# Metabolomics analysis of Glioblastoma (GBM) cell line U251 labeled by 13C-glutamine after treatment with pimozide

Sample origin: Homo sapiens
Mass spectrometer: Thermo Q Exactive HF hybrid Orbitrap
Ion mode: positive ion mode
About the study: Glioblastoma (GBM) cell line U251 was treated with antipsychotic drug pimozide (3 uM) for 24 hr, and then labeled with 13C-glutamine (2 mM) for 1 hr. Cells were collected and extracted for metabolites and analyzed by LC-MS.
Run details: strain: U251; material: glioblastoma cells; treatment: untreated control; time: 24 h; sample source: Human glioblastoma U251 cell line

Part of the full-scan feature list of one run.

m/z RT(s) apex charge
319.222 241 9.8e5 1
142.122 241 4.3e5 1
153.091 241 2.2e5 -
171.121 241 1.8e5 -
188.128 241 1.2e6 -
125.096 241 1.5e5 -
124.112 241 2.1e5 -
69.045 242 4.3e5 -
133.099 243 1.8e5 -
175.086 248 4.0e5 -
226.045 249 2.6e5 -
309.591 250 8.1e5 2
139.050 250 3.5e5 -
121.039 250 3.1e5 -
204.063 250 2.4e5 -
618.173 250 4.8e5 -
95.049 250 4.2e5 -
613.156 250 9.5e5 1
119.049 250 9.2e5 -
91.054 250 5.1e5 -
635.139 250 2.2e5 -
121.064 251 1.6e5 -
512.306 251 2.4e5 -
318.173 251 1.7e5 -
137.079 251 4.3e5 -
186.034 251 2.3e5 -
166.058 251 5.0e5 -
454.264 251 6.0e5 -
394.242 251 2.0e5 -
147.044 251 8.8e5 -
244.190 252 1.7e5 -
510.290 252 1.5e5 -
404.227 252 1.5e5 -
190.053 253 1.6e5 -
466.264 253 4.7e5 -
380.227 253 3.5e5 -
494.295 253 1.7e5 -
316.284 253 1.5e5 -
376.232 254 1.8e5 -
402.357 254 2.3e5 1
